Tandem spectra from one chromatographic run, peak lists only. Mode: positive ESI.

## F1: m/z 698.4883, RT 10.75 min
190.903 3
191.901 1
203.048 2
311.293 2
384.323 2
575.501 2
597.485 2
599.507 2
698.489 100

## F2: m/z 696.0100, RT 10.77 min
115.110 24
190.899 100

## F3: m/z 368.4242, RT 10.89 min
203.050 5
324.326 14
368.426 100

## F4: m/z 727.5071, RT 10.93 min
599.506 3
685.437 15
686.441 7
727.508 100

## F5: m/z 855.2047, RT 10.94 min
223.062 15
225.059 7
285.010 7
299.065 10
300.060 7
301.060 9
355.069 32
356.072 22
357.064 21
358.063 7
359.028 14
360.031 7
361.026 10
371.101 9
373.094 12
429.090 7
431.091 9
855.205 100

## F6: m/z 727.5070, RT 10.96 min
685.435 6
686.437 3
727.507 100

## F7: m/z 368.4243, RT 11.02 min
324.324 16
368.424 100

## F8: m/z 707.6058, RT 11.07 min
203.049 1
705.587 2
707.607 100

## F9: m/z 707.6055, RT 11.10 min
203.051 3
705.588 12
707.606 100

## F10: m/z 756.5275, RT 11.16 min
184.070 3
756.528 100

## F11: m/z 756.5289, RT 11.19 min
203.054 2
756.527 100

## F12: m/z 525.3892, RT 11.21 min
190.900 9
381.321 5
522.598 100
523.434 6
523.599 36
525.392 34

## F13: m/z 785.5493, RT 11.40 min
173.988 4
184.084 4
785.549 100

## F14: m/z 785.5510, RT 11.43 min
173.152 2
785.549 100

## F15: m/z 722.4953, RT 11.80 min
439.202 1
495.264 7
496.268 3
551.326 11
552.330 3
607.391 9
608.395 4
663.454 7
664.459 4
685.435 100
686.439 24

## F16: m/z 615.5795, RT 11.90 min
615.421 1
615.579 100

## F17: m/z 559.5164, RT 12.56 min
557.435 5
559.517 100

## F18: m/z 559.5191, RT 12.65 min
173.987 4
559.517 100

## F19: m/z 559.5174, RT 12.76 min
152.963 6
217.949 5
559.518 100

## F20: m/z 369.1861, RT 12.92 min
152.965 39
195.969 100
209.077 32
237.110 35
324.327 66

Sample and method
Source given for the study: food metagenome
MS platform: maXis
Preparation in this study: Standard ethanol extraction of food; C18 reversed-phase UHPLC, Bruker maXis Impact QTOF, positive polarity LC-MS/MS.
Method: C18 UHPLC, positive mode, maXis Impact
Material: Grapefruit_raw
Extract: ethanol
Dataset: GFOP - Food - plate26 fruit/veg mixed
